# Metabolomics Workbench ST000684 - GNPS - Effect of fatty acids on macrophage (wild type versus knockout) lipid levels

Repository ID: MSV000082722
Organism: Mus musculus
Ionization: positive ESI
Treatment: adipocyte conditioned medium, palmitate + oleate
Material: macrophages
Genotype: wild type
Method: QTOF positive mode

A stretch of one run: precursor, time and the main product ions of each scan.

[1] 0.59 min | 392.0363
"149.023","55"
"150.028","19"
"271.943","11"
"272.129","11"
"279.158","20"
"280.164","8"
"293.206","18"
"308.200","11"
"311.230","32"
"343.209","14"
"343.249","6"
"357.192","8"
"357.238","6"
"357.256","11"
"374.222","8"
"374.250","21"
"375.245","70"
"376.261","100"

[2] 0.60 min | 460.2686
"74.096","2"
"107.084","2"
"119.084","18"
"135.078","6"
"281.143","4"
"415.213","32"
"443.200","3"
"460.269","100"

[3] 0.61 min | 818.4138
"119.085","12"
"281.137","6"
"387.180","26"
"404.208","14"
"415.213","100"
"432.239","61"
"818.417","40"

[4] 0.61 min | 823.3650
"409.163","27"
"437.195","100"
"823.368","39"

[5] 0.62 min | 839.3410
"425.138","7"
"453.168","26"
"463.366","82"
"464.369","100"
"839.345","6"

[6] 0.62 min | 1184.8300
"434.313","100"
"809.568","48"
"1184.819","32"

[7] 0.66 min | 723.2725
"337.105","37"
"393.288","5"
"409.164","100"
"437.194","13"
"723.281","29"

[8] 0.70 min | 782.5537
"376.258","85"
"390.276","100"
"393.286","47"
"407.301","58"
"765.501","4"
"765.536","12"
"782.557","58"

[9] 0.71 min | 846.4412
"119.084","9"
"281.135","4"
"415.211","100"
"432.238","48"
"846.446","45"

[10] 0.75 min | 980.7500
"230.247","16"
"605.501","100"
"980.750","14"

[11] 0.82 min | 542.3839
"184.072","10"
"230.247","100"
"542.383","15"

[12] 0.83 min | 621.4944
"230.247","97"
"343.223","4"
"621.495","100"

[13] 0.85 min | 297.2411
"149.022","97"
"150.026","100"
"183.136","6"
"205.084","8"
"206.088","24"
"233.229","4"
"251.235","6"
"279.232","22"
"280.164","37"
"297.244","22"

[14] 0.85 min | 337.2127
"59.062","93"
"279.092","6"
"337.214","100"

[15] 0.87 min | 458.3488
"59.062","11"
"88.113","28"
"115.077","12"
"123.079","10"
"230.243","23"
"338.216","16"
"373.270","14"
"391.278","12"
"405.345","15"
"413.217","12"
"423.247","18"
"423.301","17"
"423.326","20"
"440.286","22"
"441.276","53"
"441.332","16"
"441.344","13"
"458.350","100"

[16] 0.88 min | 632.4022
"200.104","8"
"230.250","4"
"268.226","5"
"276.128","2"
"276.146","2"
"277.122","6"
"290.265","3"
"294.146","6"
"304.298","4"
"339.264","12"
"348.150","4"
"356.293","5"
"365.190","4"
"467.325","23"
"597.413","5"
"614.396","12"
"615.390","3"
"632.406","100"

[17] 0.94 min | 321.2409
"59.066","1"
"84.081","1"
"112.124","1"
"137.113","1"
"149.024","1"
"191.069","1"
"200.972","2"
"254.185","1"
"256.261","1"
"257.260","2"
"257.275","1"
"259.275","13"
"259.311","1"
"286.211","1"
"303.237","3"
"303.314","3"
"304.197","1"
"321.240","100"

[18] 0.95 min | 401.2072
"59.063","60"
"88.113","28"
"89.117","11"
"296.961","7"
"335.123","4"
"341.093","4"
"341.191","3"
"352.254","6"
"383.216","5"
"383.342","3"
"401.207","100"

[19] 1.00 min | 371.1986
"59.062","100"
"88.077","6"
"97.104","5"
"129.054","8"
"242.244","18"
"268.264","85"
"275.276","24"
"312.216","7"
"312.237","7"
"339.249","4"
"353.241","16"
"353.272","5"
"353.307","4"
"354.267","10"
"354.362","4"
"371.201","77"

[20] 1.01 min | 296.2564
"149.023","70"
"205.086","12"
"279.158","13"
"296.256","100"

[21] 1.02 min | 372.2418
"59.064","8"
"60.086","3"
"264.164","21"
"269.264","4"
"280.196","7"
"282.211","8"
"294.204","3"
"310.195","4"
"310.210","3"
"312.222","41"
"319.236","3"
"319.271","5"
"337.269","7"
"337.287","3"
"355.110","14"
"355.233","3"
"355.287","6"
"372.243","100"

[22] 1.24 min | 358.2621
"115.038","5"
"153.060","5"
"179.103","5"
"193.120","17"
"221.114","14"
"253.143","23"
"256.965","35"
"277.182","10"
"281.211","36"
"291.227","7"
"309.207","100"
"309.245","17"
"323.259","9"
"323.288","5"
"341.095","52"
"341.230","7"
"341.271","21"
"358.261","28"

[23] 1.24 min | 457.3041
"59.062","16"
"88.113","2"
"117.017","1"
"127.073","1"
"180.975","2"
"198.988","3"
"336.305","1"
"337.198","2"
"337.216","2"
"379.304","1"
"397.171","1"
"397.224","2"
"397.293","2"
"397.340","1"
"399.252","7"
"423.235","3"
"440.252","8"
"457.307","100"

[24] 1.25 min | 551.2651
"59.062","9"
"119.083","3"
"120.096","1"
"153.134","1"
"177.117","1"
"272.248","3"
"388.290","1"
"435.267","1"
"491.222","1"
"507.245","1"
"508.254","1"
"508.271","1"
"534.251","11"
"534.277","2"
"542.882","4"
"551.271","100"

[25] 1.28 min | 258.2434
"57.073","3"
"98.973","3"
"174.128","7"
"212.233","5"
"216.143","3"
"230.246","59"
"240.231","28"
"240.270","5"
"241.137","3"
"241.227","2"
"258.241","100"

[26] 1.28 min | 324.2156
"113.062","7"
"149.022","100"
"205.081","21"
"205.096","8"
"223.106","6"
"241.153","6"
"264.248","8"
"279.096","7"
"279.161","79"
"279.184","5"
"282.145","10"
"282.183","5"
"288.231","7"
"289.190","16"
"289.213","11"
"306.206","14"
"307.233","7"
"307.259","13"

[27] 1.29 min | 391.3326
"123.116","5"
"149.022","93"
"167.032","11"
"261.151","5"
"279.162","9"
"318.243","32"
"391.332","100"

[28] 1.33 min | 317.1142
"59.065","7"
"109.103","4"
"127.112","3"
"129.061","3"
"176.163","4"
"196.914","6"
"230.248","4"
"253.249","3"
"254.255","10"
"256.254","3"
"256.966","48"
"264.237","6"
"282.253","29"
"299.160","5"
"299.283","5"
"300.262","18"
"300.274","8"
"317.117","100"

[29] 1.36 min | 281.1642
"149.023","53"
"150.026","75"
"151.028","100"
"206.088","9"
"207.090","19"
"281.166","28"

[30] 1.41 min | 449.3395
"59.063","16"
"74.098","2"
"169.043","2"
"171.147","2"
"267.164","4"
"269.162","3"
"308.295","3"
"327.176","2"
"368.309","4"
"369.303","2"
"376.263","4"
"396.289","4"
"396.304","2"
"414.234","2"
"414.299","4"
"431.312","6"
"431.416","2"
"449.338","100"

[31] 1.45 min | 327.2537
"59.063","6"
"98.984","16"
"152.060","8"
"174.988","13"
"187.220","5"
"215.023","10"
"233.038","8"
"250.996","9"
"251.047","13"
"267.164","100"
"267.228","6"
"286.174","6"
"295.234","15"
"309.258","10"
"309.286","5"
"310.150","8"
"310.221","12"
"327.250","52"

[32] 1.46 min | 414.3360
"161.132","3"
"215.177","3"
"253.194","11"
"271.154","17"
"271.205","4"
"283.239","6"
"379.305","9"
"397.304","75"
"414.333","100"

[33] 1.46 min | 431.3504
"59.062","47"
"215.148","10"
"251.187","41"
"273.175","32"
"289.223","16"
"311.178","10"
"311.216","10"
"311.235","10"
"351.262","12"
"364.299","33"
"367.293","10"
"371.269","16"
"395.289","20"
"396.330","27"
"413.296","14"
"413.348","36"
"414.308","14"
"431.345","100"

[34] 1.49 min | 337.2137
"59.063","100"
"279.095","5"
"337.212","62"

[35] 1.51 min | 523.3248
"184.073","100"
"185.075","25"
"505.346","11"

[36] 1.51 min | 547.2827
"59.064","13"
"133.080","3"
"184.071","10"
"185.078","3"
"291.229","3"
"292.240","4"
"340.279","2"
"383.156","5"
"403.228","4"
"404.244","8"
"425.176","2"
"427.151","10"
"487.183","5"
"488.276","9"
"518.320","3"
"530.190","2"
"530.376","17"
"547.281","100"

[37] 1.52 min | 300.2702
"58.069","5"
"180.977","6"
"251.201","5"
"252.268","9"
"264.265","7"
"282.279","100"
"283.172","6"
"283.263","20"

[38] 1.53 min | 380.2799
"60.083","4"
"102.128","100"
"195.122","6"
"251.047","26"
"363.302","10"
"363.317","6"
"380.280","44"

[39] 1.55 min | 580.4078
"184.073","35"
"301.142","13"
"302.144","12"
"504.350","4"
"522.356","100"
"580.410","34"

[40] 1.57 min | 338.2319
"59.063","100"
"60.064","20"
"60.084","25"
"69.068","7"
"111.118","9"
"149.024","20"
"278.198","11"
"278.224","12"
"279.091","6"
"279.153","6"
"292.281","6"
"297.185","26"
"303.183","6"
"303.223","7"
"321.178","11"
"321.200","8"
"321.210","10"
"321.274","12"

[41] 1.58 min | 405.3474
"123.118","4"
"299.186","2"
"304.272","1"
"332.261","29"
"356.289","2"
"405.348","100"

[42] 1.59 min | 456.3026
"127.075","3"
"277.197","2"
"284.292","3"
"313.276","11"
"314.278","7"
"315.280","32"
"336.239","8"
"374.224","2"
"389.300","2"
"395.244","4"
"403.349","2"
"421.323","3"
"421.366","4"
"438.280","4"
"438.296","7"
"438.323","2"
"439.201","6"
"456.301","100"

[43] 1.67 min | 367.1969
"59.061","1"
"88.112","15"
"89.115","6"
"97.969","1"
"149.021","1"
"152.007","1"
"191.039","1"
"218.061","1"
"223.058","1"
"279.158","1"
"301.140","1"
"307.143","1"
"308.154","2"
"322.313","2"
"326.237","1"
"349.284","1"
"349.300","1"
"367.195","100"

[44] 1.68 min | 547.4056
"293.178","100"
"530.192","4"
"547.400","69"

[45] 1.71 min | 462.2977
"149.131","7"
"301.215","100"
"318.241","11"
"319.227","21"
"445.297","12"

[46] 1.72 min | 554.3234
"184.073","14"
"252.269","15"
"276.180","10"
"299.193","13"
"300.194","27"
"413.299","66"
"431.195","14"
"433.182","12"
"436.220","10"
"457.204","21"
"469.283","10"
"478.314","35"
"492.247","13"
"493.175","10"
"495.271","23"
"496.339","100"
"518.256","27"
"552.653","11"

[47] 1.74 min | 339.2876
"59.064","6"
"98.978","6"
"123.118","5"
"151.145","3"
"158.996","13"
"233.156","4"
"234.161","9"
"256.124","11"
"256.171","3"
"256.964","6"
"279.036","6"
"281.178","4"
"289.262","5"
"303.260","3"
"307.264","4"
"321.280","18"
"322.207","3"
"339.287","100"

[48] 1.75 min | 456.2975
"59.065","13"
"127.079","19"
"277.210","19"
"295.198","13"
"313.264","22"
"313.279","17"
"314.275","19"
"315.281","100"
"327.288","38"
"371.293","20"
"395.242","22"
"407.311","34"
"421.339","26"
"421.371","42"
"438.278","33"
"438.297","46"
"439.341","16"
"439.378","15"

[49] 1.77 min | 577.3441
"59.063","20"
"149.021","24"
"150.027","15"
"151.023","12"
"205.087","14"
"207.086","12"
"280.159","33"
"281.171","12"
"282.173","14"
"299.194","100"
"301.141","85"
"349.169","11"
"457.199","9"
"516.168","13"
"517.184","10"
"519.293","27"
"560.302","14"
"560.337","11"

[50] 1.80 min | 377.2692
"59.063","4"
"98.977","4"
"123.118","6"
"159.114","2"
"160.992","2"
"217.055","5"
"256.964","45"
"261.044","6"
"267.157","2"
"267.213","2"
"285.217","3"
"317.017","4"
"340.769","4"
"342.263","3"
"359.279","2"
"360.180","2"
"360.237","3"
"377.269","100"

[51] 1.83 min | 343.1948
"163.074","3"
"283.266","7"
"284.264","37"
"301.140","2"
"302.145","10"
"343.195","100"

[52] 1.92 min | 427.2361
"293.179","100"
"367.215","22"
"427.235","98"

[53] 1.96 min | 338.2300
"57.070","6"
"59.062","100"
"60.065","11"
"60.083","26"
"102.097","11"
"149.023","52"
"187.097","7"
"197.122","6"
"211.146","12"
"256.270","24"
"256.286","5"
"289.218","5"
"303.231","19"
"320.296","5"
"321.193","5"
"321.217","15"
"321.280","20"
"321.291","10"

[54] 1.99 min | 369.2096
"59.062","1"
"88.115","1"
"110.972","1"
"155.077","1"
"193.055","1"
"194.059","1"
"219.064","1"
"221.090","1"
"233.084","3"
"261.111","1"
"309.278","3"
"310.280","15"
"319.252","1"
"324.319","1"
"327.084","1"
"351.293","2"
"351.311","2"
"369.208","100"

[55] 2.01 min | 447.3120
"95.087","6"
"159.113","5"
"173.010","4"
"191.106","5"
"303.233","100"
"321.243","19"
"373.216","8"
"389.180","4"
"406.309","4"
"412.315","4"
"430.328","8"
"447.310","78"

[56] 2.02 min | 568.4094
"184.073","10"
"510.350","100"
"568.409","17"

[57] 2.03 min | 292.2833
"85.103","6"
"89.061","14"
"107.070","18"
"107.078","6"
"108.050","5"
"133.061","8"
"149.073","8"
"162.065","6"
"208.144","5"
"209.167","7"
"250.193","7"
"257.142","12"
"274.209","8"
"275.237","13"
"275.259","100"
"292.283","31"

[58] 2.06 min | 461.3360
"59.063","57"
"327.217","3"
"400.241","5"
"418.242","18"
"426.326","6"
"443.363","4"
"461.337","100"

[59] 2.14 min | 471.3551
"59.063","19"
"113.059","8"
"114.062","7"
"301.149","12"
"310.175","29"
"344.231","4"
"345.230","5"
"351.195","9"
"410.274","8"
"411.118","11"
"411.219","24"
"411.259","15"
"413.255","9"
"436.332","12"
"453.193","8"
"453.338","14"
"454.225","8"
"471.357","100"

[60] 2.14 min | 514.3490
"113.059","10"
"155.012","7"
"229.044","4"
"247.129","14"
"291.162","8"
"429.320","4"
"435.370","3"
"447.391","3"
"453.300","43"
"454.190","17"
"454.244","4"
"471.311","21"
"479.232","3"
"479.396","9"
"496.356","3"
"497.386","7"
"497.437","4"
"514.352","100"
